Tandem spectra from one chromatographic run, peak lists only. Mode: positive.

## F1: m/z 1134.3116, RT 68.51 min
M/Z Height
149.0449 100
221.0840 94
357.0671 69
225.0432 64
361.0262 59
301.0589 54
299.0618 48
355.0685 46
356.0715 43
223.0807 43

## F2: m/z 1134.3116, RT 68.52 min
M/Z Height
1134.3090 100
431.0918 99
357.0704 73
432.1101 59
433.0846 50
430.0876 48
358.0639 46
355.0475 44
356.0368 43
429.0842 36

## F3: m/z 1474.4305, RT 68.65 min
M/Z Height
1425.4440 100
1424.8142 31
875.4684 11
1202.5348 10
600.7747 7
1426.8413 6
1129.1548 5
1203.2831 5
907.4200 5
1456.3905 4

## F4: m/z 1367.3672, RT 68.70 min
M/Z Height
1350.4723 100
340.9968 96
683.8038 64
1309.2847 39
831.0332 19

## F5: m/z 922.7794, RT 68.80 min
M/Z Height
905.8090 100
601.5741 30
600.5423 24
602.5428 16
603.5516 16
576.5455 16
577.5649 15
623.5343 11
599.5335 9
575.5458 9

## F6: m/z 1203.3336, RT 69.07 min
M/Z Height
221.0843 100
149.0449 88
355.0700 84
299.0619 76
225.0430 71
359.0286 67
281.0513 63
341.0179 41
239.0945 36
285.0100 36

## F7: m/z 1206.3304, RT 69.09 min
M/Z Height
431.1095 100
429.0456 88
355.0529 82
430.0429 76
357.0429 75
356.0486 66
280.9629 63
505.1343 48
432.0534 44
283.0524 43

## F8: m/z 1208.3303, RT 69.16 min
M/Z Height
431.1418 100
432.1715 82
343.1013 74
357.0882 66
433.1309 66
355.1591 64
356.1788 61
283.1119 55
505.1995 55
430.1630 51

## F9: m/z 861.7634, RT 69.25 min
M/Z Height
95.0860 100
287.2386 75
184.0736 71
281.9904 56
636.8467 56
584.6440 55
505.4444 50
684.5361 49
589.9597 46
566.1267 45

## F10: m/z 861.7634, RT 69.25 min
M/Z Height
844.8054 100
861.7723 78
843.8948 27
549.5358 21
564.4601 20
531.5745 16
603.7185 15
590.6249 15
565.5817 14
563.5931 12

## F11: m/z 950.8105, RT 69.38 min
M/Z Height
933.8584 100
651.6031 16
653.6602 14
602.6151 11
603.5876 11
652.6377 11
650.5977 10
601.6157 9
915.8823 5
933.0105 4

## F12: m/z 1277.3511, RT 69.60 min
M/Z Height
355.0851 100
429.0840 79
430.1389 55
503.1189 41
341.0079 40
431.0668 38
281.0127 37
357.1462 37
505.1186 37
504.1251 32

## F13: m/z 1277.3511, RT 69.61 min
M/Z Height
355.0114 100
429.0555 88
503.1553 53
430.1304 45
356.0191 42
340.9126 39
504.0763 33
281.0409 33
1244.1984 24
341.9870 15

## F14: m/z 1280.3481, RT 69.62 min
M/Z Height
355.0657 100
356.0240 65
429.1615 63
431.0963 60
357.0249 58
430.1268 53
281.0764 43
505.1100 41
504.1036 36
341.0240 36

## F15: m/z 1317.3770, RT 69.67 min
M/Z Height
1065.4545 100
503.4417 98
1204.3582 79
847.8483 79
870.1042 77
1274.7333 70
1187.2355 62
1286.0533 59
571.2490 47
895.8922 45

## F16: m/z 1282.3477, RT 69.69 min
M/Z Height
357.1388 100
431.0916 92
430.1069 79
506.2145 79
432.0895 72
355.0514 69
343.0649 61
356.1305 60
505.2088 55
429.0767 46

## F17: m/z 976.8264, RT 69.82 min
M/Z Height
959.8585 100
655.6478 32
654.6353 30
677.6382 12
627.5769 11
653.6930 11
626.6030 11
629.6227 11
676.6143 8
628.6558 7

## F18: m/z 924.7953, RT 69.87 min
M/Z Height
907.8059 100
578.5593 22
625.5450 21
579.5415 20
627.5450 14
601.5597 14
651.5581 9
577.5820 8
889.8450 7
575.5593 6

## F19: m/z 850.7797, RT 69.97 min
M/Z Height
551.5273 100
550.5485 99
577.5499 94
579.5397 73
576.5771 71
578.5339 64
833.7843 42
549.5228 31
605.5500 30
604.5781 21

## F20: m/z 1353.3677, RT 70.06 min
M/Z Height
429.0798 100
355.0348 95
430.0792 78
356.0631 64
431.1302 55
340.9873 44
357.1032 34
503.1709 32
505.2172 31
504.1709 31

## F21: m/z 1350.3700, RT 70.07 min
M/Z Height
221.0840 100
299.0618 81
355.0698 81
225.0428 76
149.0448 71
359.0286 64
281.0511 62
341.0184 44
285.0096 39
239.0945 37

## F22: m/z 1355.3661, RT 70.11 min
M/Z Height
431.0842 100
359.0208 39
914.0696 34
1149.7634 32
504.1886 28
580.1362 26
430.2359 25
505.2669 18
1113.7417 15
324.9936 14

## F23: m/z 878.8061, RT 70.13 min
M/Z Height
578.5080 100
579.5471 95
577.5406 91
861.8679 82
605.5500 66
604.5497 57
606.5657 57
597.5264 36
576.5151 36
607.5802 36

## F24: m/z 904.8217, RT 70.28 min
M/Z Height
604.5643 100
887.8546 86
605.5820 80
603.5573 68
606.5754 33
623.5548 32
602.5669 23
607.6185 17
625.5583 15
869.8435 13

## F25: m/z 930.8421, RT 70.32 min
M/Z Height
912.7848 100
913.8372 89
626.6514 51
646.5790 48
650.6217 44
648.4709 41
625.6309 38
674.7288 27
647.6129 23
601.6678 15

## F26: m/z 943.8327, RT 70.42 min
M/Z Height
943.8203 100
925.8969 25
926.9319 22
601.6847 18
643.6044 16
687.7291 15
602.7863 9
661.5745 9
909.0709 8
616.7831 7

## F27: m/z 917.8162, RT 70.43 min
M/Z Height
618.6027 100
900.9357 82
617.5952 46
882.8192 39
602.5804 35
620.7448 32
619.6597 21
604.7178 21
601.6493 18
603.6306 15

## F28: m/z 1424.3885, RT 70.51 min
M/Z Height
429.1286 100
355.0874 88
503.1779 52
340.9697 34
1406.3455 16
327.0411 15
415.0092 11
1380.7327 8
369.1946 7
1021.0764 6

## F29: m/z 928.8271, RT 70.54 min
M/Z Height
911.8119 100
629.5710 22
628.5913 16
603.5620 7
893.8358 7
604.5806 7
605.5731 7
631.6171 6
627.5508 6
630.5535 6

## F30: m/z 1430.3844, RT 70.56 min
M/Z Height
431.2742 100
1180.2722 97
1397.1890 92
430.2070 75
372.1880 66
327.0436 60
507.1981 48
331.0109 48
1340.3138 43
505.7707 41

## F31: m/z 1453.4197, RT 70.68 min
M/Z Height
1304.6621 100
1418.7474 97
1410.5885 86
1436.8372 72
804.8014 65
1122.0165 63
1149.2385 62
1164.3478 56
1175.2482 52
850.6575 43

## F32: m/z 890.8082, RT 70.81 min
M/Z Height
619.5879 100
593.6575 76
577.5620 56
875.8546 35
592.5700 15
591.6393 15
857.9053 14
601.5649 13
874.8840 12
605.6047 11

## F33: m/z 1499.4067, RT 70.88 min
M/Z Height
429.1337 100
355.0856 48
431.0709 35
430.0944 25
1482.5675 25
1169.4697 23
357.1426 21
1111.5474 19
726.1212 14
504.1112 14

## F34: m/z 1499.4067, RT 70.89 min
M/Z Height
503.1892 100
356.0488 66
429.0829 43
355.0502 39
341.0841 32
342.0933 18
787.6630 15
369.8796 14
325.0036 12
504.0337 10

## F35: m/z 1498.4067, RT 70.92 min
M/Z Height
429.1126 100
355.0426 94
503.1367 88
1464.9863 29
325.0195 27
341.0861 19
326.8483 17
415.1031 15
843.7452 12
503.8581 11

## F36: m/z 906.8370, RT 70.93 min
M/Z Height
606.5668 100
605.5967 71
607.5724 65
889.8673 37
604.5920 28
625.5756 22
603.6042 7
888.8459 6
608.6062 4

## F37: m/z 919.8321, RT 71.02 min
M/Z Height
620.5698 100
619.5734 48
902.9741 37
604.6378 34
884.8756 26
901.9919 24
603.6160 13
578.3291 12
617.7484 10
621.2130 9

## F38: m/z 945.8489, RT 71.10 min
M/Z Height
927.7924 100
928.9305 60
604.5968 48
603.6549 39
645.6011 35
618.6163 31
663.7341 27
900.8865 27
617.5701 25
630.8407 22

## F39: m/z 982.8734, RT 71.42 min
M/Z Height
965.8824 100
683.6218 14
682.6320 12
681.6340 6
632.6445 6
633.6252 6
655.5779 5
654.6309 5
947.9724 5
604.5715 4

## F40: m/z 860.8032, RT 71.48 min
M/Z Height
843.8146 100
587.5328 49
563.6122 42
561.5192 38
603.5002 15
589.5514 11
575.5861 11
842.8536 10
578.5061 8
601.5717 7

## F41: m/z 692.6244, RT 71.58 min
M/Z Height
370.2856 100
371.3092 75
675.6019 57
369.2992 38
674.4774 24
657.5135 10
446.4383 5

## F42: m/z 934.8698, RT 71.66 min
M/Z Height
917.9119 100
634.6375 86
635.6104 84
633.5934 83
606.5743 58
605.5793 51
607.5794 43
632.6329 41
650.5686 26
604.5481 20

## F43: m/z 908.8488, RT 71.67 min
M/Z Height
607.6090 100
608.6230 98
606.6310 83
609.6273 60
605.6118 48
891.8964 34
627.5522 32
625.6156 22
604.6331 15
634.7006 8

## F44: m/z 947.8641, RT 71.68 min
M/Z Height
929.9524 100
930.8722 63
604.6655 60
619.4647 51
605.5348 50
606.6274 48
911.8097 45
632.7483 33
648.6172 32
905.8088 30

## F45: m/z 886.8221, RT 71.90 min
M/Z Height
869.8822 100
537.6188 40
613.6681 19
563.5845 19
869.0863 12
603.6012 12
629.6237 11
601.5668 8
627.6226 8
587.6074 6

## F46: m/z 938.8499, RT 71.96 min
M/Z Height
921.9241 100
920.9525 53
653.6924 19
623.6536 17
656.6094 16
654.7585 16
637.6666 15
621.6683 14
902.8573 13
622.6187 13

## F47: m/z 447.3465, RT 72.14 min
M/Z Height
289.0504 100
141.0613 64
307.1408 25
85.0969 14
99.0457 13
148.9369 5

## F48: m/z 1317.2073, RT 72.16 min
M/Z Height
1299.3540 100
1300.3219 36
1258.2090 20
781.8306 20
1119.0435 19
710.8487 18
1298.4052 18
1061.1277 16
1161.0255 15
1009.8876 15

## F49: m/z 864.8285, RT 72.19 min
M/Z Height
563.5549 100
565.5945 94
591.5908 94
847.7770 80
564.5898 66
577.5395 48
537.5833 48
590.5953 45
846.8297 16
566.7289 7

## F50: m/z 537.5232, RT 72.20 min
M/Z Height
520.1870 100
281.1826 74
504.1281 38
519.5522 31
225.2441 26
521.1396 21
282.0661 18
297.2648 15
263.3015 12
155.1207 12

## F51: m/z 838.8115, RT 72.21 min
M/Z Height
565.5502 100
821.8573 82
564.5944 73
779.6520 46
539.5586 41
820.8988 39
538.5927 35
537.4993 33
551.6412 27
653.5420 24

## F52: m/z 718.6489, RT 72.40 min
M/Z Height
184.0733 100
100.1120 9
145.0351 4
399.3219 4
143.9440 4
623.5718 3
127.9549 3

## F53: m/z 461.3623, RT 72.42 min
M/Z Height
289.1114 100
303.2115 68
141.1000 63
155.0724 46
307.1937 35
321.2056 31
99.0911 31
85.1027 22
443.3661 14
149.0223 10

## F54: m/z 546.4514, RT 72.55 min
M/Z Height
447.2920 100
529.3505 52
528.2914 32
488.4648 7
483.2744 5
511.3803 3
490.4933 3

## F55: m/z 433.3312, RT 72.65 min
M/Z Height
275.1090 100
289.1010 96
141.0600 69
127.1040 58
85.1109 34
293.1442 33
320.8951 25
307.1823 23
322.9283 21
99.0416 18

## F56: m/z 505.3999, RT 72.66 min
M/Z Height
487.4334 100
488.4253 24
447.3722 15
282.9883 14
469.2655 10
497.1974 9
460.3888 9
417.1080 9
281.0480 8
459.4710 8

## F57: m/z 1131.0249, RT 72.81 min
M/Z Height
857.8358 100
577.5740 80
831.8424 76
603.5701 37
575.5667 34
601.5547 15
1114.1293 10
551.5427 9
549.5292 9
829.8794 8

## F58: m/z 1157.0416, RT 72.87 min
M/Z Height
857.7830 100
603.5448 59
883.8265 57
601.5150 43
577.5453 36
575.5134 22
859.8387 14
855.7839 14
885.8196 9
1140.0481 9

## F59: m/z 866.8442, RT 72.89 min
M/Z Height
593.5822 100
848.9547 93
610.6619 93
849.8674 53
565.5477 48
612.7372 37
551.5196 36
607.6621 21
592.7163 20
584.6188 20

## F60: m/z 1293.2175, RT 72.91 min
M/Z Height
1276.4479 100
1041.9070 74
1275.5592 58
981.1859 32
1042.8772 29
1258.4976 27
1084.1279 25
1040.7783 23
1238.2047 19
802.8715 18

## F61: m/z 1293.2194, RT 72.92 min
M/Z Height
1275.4432 100
1276.2825 35
1233.4048 15
1041.7604 11
1284.0170 11
1219.2303 10
1066.1743 10
1163.1682 9
1059.8715 9
666.6927 9

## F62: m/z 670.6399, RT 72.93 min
M/Z Height
652.5765 100
653.5157 55
370.3510 34
371.3997 32
607.6443 23
369.3824 22
612.5021 14
635.2975 13
582.4949 10
414.3220 10

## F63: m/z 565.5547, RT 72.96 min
M/Z Height
547.4731 100
548.4257 36
309.3019 35
371.1116 23
519.5557 18
225.2521 17
549.2089 16
183.2020 13
297.2577 13
253.2543 12

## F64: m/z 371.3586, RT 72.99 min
M/Z Height
195.0360 100
371.3588 73
116.9681 35
268.9499 8
310.9970 4
118.9836 3

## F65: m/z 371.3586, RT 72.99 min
M/Z Height
329.0215 100
244.2101 50
259.2176 37
260.2525 33
245.1642 30
195.0620 29
258.2438 28
190.1166 27
289.2586 27
234.2211 26

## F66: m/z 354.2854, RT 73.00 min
M/Z Height
103.0787 100
175.0692 71
337.2020 31
336.3811 7

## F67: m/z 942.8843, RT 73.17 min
M/Z Height
924.9767 100
925.9865 49
883.0377 14
884.9091 11
686.7925 10
896.9365 8
907.0516 7
658.6318 7
643.7042 6
911.0114 6

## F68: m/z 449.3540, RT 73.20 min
M/Z Height
291.1506 100
290.1617 90
141.0676 71
142.0828 63
431.3681 60
289.2030 36
85.0851 26
309.1761 25
99.1094 23
308.2308 21

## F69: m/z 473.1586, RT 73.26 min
M/Z Height
195.0361 100
237.0830 26
116.9683 23
361.1579 11
417.2198 11
103.0755 8
100.1123 5

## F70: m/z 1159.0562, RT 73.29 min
M/Z Height
859.8502 100
603.5920 99
885.8652 97
577.5657 65
857.8134 49
605.5308 46
575.6004 20
1141.4271 18
601.6283 16
1142.1835 14

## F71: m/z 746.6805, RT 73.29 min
M/Z Height
184.0733 100
100.1123 7

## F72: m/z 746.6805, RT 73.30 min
M/Z Height
369.2886 100
728.6230 97
729.5786 67
605.5608 51
184.0543 35
686.4778 12
710.7380 11
711.7888 8
704.8223 8
369.9612 5

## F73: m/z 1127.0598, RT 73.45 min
M/Z Height
1110.1523 100
1109.3833 91
1108.2839 27
1091.1630 14
1068.8446 10
1067.1121 9
1092.2891 9
545.5641 8
885.9158 8
483.5296 7

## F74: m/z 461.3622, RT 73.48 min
M/Z Height
289.0498 100
303.1561 99
141.0329 75
155.0406 52
307.1175 41
99.0621 31
85.0752 31
321.1208 26
443.3322 18
148.9107 9

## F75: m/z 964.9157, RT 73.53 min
M/Z Height
691.7336 100
665.7453 94
578.5959 88
690.7454 81
664.7162 76
579.5759 68
663.7122 50
948.0006 35
577.5987 30
662.6656 29

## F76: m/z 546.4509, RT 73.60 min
M/Z Height
447.3015 100
529.3828 30
528.4808 23
483.3203 5
490.4660 3

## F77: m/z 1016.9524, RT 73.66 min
M/Z Height
1000.0254 100
717.7698 75
716.7310 48
719.7401 41
603.6476 38
602.5884 35
718.7776 28
715.7400 22
604.6263 19
999.2537 18

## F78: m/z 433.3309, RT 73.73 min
M/Z Height
275.0214 100
289.0484 93
127.0206 60
141.0432 59
85.1023 33
320.8687 25
307.1634 25
293.1049 24
322.8487 20
148.9476 19

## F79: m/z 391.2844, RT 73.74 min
M/Z Height
149.0058 100
279.1270 99
113.1021 34
261.0313 21
166.9871 20
373.3516 13

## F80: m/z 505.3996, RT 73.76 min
M/Z Height
487.4099 100
488.3907 26
497.0317 12
469.5197 11
445.4227 11
459.6609 6
477.3798 6
417.2372 5
447.4186 5
489.2729 5

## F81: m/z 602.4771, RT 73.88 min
M/Z Height
584.5434 100
156.0581 55
585.5192 54
583.8705 23
265.2057 18
567.4717 16
542.3621 16
544.5193 15
566.3980 14
546.5581 13

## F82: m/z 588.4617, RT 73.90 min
M/Z Height
570.5685 100
142.0284 46
571.4133 35
528.3782 16
447.2729 13
530.4331 12
552.6438 11
569.9023 11
525.3905 11
553.4316 9

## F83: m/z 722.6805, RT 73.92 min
M/Z Height
705.6257 100
704.6146 63
662.6559 26
663.5709 22
687.6356 13
677.6084 13
605.5046 9
659.6367 8
641.4305 6
664.5145 6

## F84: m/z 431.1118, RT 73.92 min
M/Z Height
98.9843 100
208.9529 32
210.9499 15
361.0258 8
343.0155 6
320.9186 4
149.0449 3

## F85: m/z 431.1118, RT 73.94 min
M/Z Height
320.9067 100
237.0359 86
318.8970 49
413.2620 26
343.0248 25
208.9276 12
371.1275 7
412.3696 7
321.9162 6
414.2949 6

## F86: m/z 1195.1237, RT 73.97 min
M/Z Height
1178.1710 100
1177.2804 10
341.3997 5
749.8281 5
1027.9849 5
1096.1056 5
619.6316 5
599.6447 4
475.5166 4
449.5059 4

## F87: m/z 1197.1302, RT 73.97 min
M/Z Height
1180.1466 100
1179.1843 47
1098.0962 6
342.3692 6
750.9028 6
1180.8420 6
1024.0662 5
615.6680 5
939.9282 5
920.0016 4

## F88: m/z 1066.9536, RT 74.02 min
M/Z Height
1050.0470 100
1049.1639 96
745.8195 33
1048.3232 23
1007.0010 16
653.6271 14
717.8696 14
1031.2441 13
767.8248 13
681.8494 13

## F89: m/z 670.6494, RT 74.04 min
M/Z Height
652.5869 100
653.5557 79
635.5333 20
634.7164 16
612.5206 15
571.5037 12
555.5598 11
610.5557 11
414.2806 11
607.5246 10

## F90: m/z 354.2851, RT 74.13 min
M/Z Height
103.0751 100
175.1086 73
337.2265 31
336.3875 7

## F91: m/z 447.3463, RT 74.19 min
M/Z Height
289.1262 100
141.1070 67
307.1752 27
99.0882 15
85.1049 15
149.0036 5

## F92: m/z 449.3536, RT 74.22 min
M/Z Height
291.1290 100
290.1160 93
431.3489 78
141.0918 77
142.0827 64
289.1031 46
309.1905 39
85.1192 22
308.1639 22
99.0918 21

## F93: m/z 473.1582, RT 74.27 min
M/Z Height
195.0359 100
237.0828 41
116.9680 20
417.2187 7
361.1565 6
103.0755 4

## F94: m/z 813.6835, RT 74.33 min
M/Z Height
183.9650 100
795.7550 63
628.5067 14
796.6625 11
794.8755 6
777.8130 4
739.4989 3
753.8372 3
755.7203 3

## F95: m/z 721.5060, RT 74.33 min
M/Z Height
184.0733 100
100.1124 13
661.4404 11
185.0766 9
145.8643 6
515.9418 6
216.9090 5
709.4727 5
156.1502 5

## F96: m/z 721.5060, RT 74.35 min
M/Z Height
703.6884 100
661.4633 56
704.6528 33
703.0431 19
685.6179 18
184.0250 12
647.5640 9
663.6481 9
591.3445 9
645.6150 8

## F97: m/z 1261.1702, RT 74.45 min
M/Z Height
1243.2875 100
1201.3965 16
1226.2140 10
1242.4614 10
1199.4696 8
1162.5922 7
1093.0900 7
1204.2198 7
998.9635 6
1151.3159 5

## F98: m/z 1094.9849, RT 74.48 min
M/Z Height
1078.2014 100
1079.1332 85
1077.5237 65
774.8878 23
1035.2374 17
1060.3005 15
1036.0870 14
1064.1049 11
755.2893 9
1034.2314 9

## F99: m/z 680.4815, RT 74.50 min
M/Z Height
662.5297 100
663.4821 27
624.4161 23
661.8433 11
644.6291 8
606.5212 6
635.6509 5
645.6333 4
623.4905 4
620.4952 4

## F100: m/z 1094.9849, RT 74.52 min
M/Z Height
1078.1779 100
1077.2079 78
773.7673 33
1076.2555 22
821.8159 18
1037.2942 17
795.9645 15
1035.1901 14
1059.1530 11
797.7147 10

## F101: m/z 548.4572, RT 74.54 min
M/Z Height
530.4065 100
531.3948 46
449.3463 37
448.3507 14
490.3976 13
488.3803 12
475.3788 10
306.1311 10
474.3139 9
418.3323 9

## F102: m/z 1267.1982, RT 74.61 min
M/Z Height
1250.2655 100
1249.2789 75
1248.3762 21
1100.2288 14
1207.3179 13
1168.2654 12
1251.0919 11
1225.4794 11
1189.7266 11
876.0206 11

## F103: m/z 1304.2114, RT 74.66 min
M/Z Height
1286.4113 100
1285.5361 26
1258.3799 16
1246.2657 11
1287.2366 10
1268.4471 10
825.9095 9
769.8630 8
592.6978 7
893.8435 7

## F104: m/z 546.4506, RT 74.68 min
M/Z Height
447.3370 100
529.3671 25
528.4319 14
527.4468 3

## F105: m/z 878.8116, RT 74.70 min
M/Z Height
579.5302 100
605.5471 93
577.5184 85
578.5220 48
184.0732 38
95.0857 31
604.5391 24
109.1013 23
265.2523 19
97.1014 15

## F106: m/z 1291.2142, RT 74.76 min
M/Z Height
1273.3525 100
1274.3295 22
1272.5311 19
1246.5414 18
1231.5737 18
1255.4957 14
1147.1139 13
987.7286 12
1232.4061 11
1234.3575 10

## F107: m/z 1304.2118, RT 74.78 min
M/Z Height
1288.5369 100
1287.7778 36
1246.3776 30
1270.3673 22
1289.3528 21
1260.5792 16
1263.3459 15
1244.5173 9
1248.1678 8
1108.1663 8

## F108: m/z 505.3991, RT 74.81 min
M/Z Height
487.3444 100
488.3453 33
469.4809 16
445.4399 12
497.1150 11
447.3210 11
460.3275 10
431.3568 8
379.4508 8
477.4994 7

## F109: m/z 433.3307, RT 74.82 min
M/Z Height
289.0924 100
275.0893 95
141.0961 60
127.0900 51
320.9318 33
85.1007 31
293.1527 28
322.8721 22
307.1303 22
149.0187 18

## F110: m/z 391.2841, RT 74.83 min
M/Z Height
279.0808 100
148.9111 91
113.1082 31
260.9665 22
166.9619 20
373.3496 10

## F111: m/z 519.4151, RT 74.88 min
M/Z Height
501.4385 100
519.4224 52
502.4108 23
500.7203 16
459.4395 16
420.3464 13
461.3164 12
483.5083 11
503.2415 9
281.1039 7

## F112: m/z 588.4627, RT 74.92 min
M/Z Height
570.4114 100
142.0192 50
571.3856 39
553.4211 12
552.5391 12
528.3593 10
529.4175 8
325.2088 7
525.5522 7
530.4391 7

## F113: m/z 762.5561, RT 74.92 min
M/Z Height
184.0733 100
100.1123 87
551.3283 12
607.3914 9
495.2659 7
185.0769 3

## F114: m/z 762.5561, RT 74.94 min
M/Z Height
663.4406 100
184.0169 23
744.7357 11
745.7217 10
607.3513 8

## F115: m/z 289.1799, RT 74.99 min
M/Z Height
271.1947 100
106.0907 72
229.0962 62
272.1550 47
247.2451 21
253.1611 15
205.0981 15
230.0766 14
243.2944 14
227.2749 13

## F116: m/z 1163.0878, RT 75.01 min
M/Z Height
861.8342 100
889.8680 91
1145.1840 11
917.9111 5
1146.1917 5

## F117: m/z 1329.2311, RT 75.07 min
M/Z Height
1312.4100 100
1311.6066 23
1270.4196 19
1256.3069 15
1297.9501 14
1294.2439 14
1313.5056 14
1295.2213 10
1271.5809 10
959.7585 9

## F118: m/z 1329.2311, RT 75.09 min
M/Z Height
1311.1956 100
1285.4607 19
1269.1232 15
1312.1456 14
1268.1503 12
1047.4059 11
1258.4611 11
1294.2850 11
699.0236 10
1075.7164 10

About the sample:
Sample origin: Mus musculus
Mass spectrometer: LTQ Orbitrap Velos Pro
Method: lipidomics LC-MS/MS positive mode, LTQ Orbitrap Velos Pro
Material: lung
Time: 4 days
Project: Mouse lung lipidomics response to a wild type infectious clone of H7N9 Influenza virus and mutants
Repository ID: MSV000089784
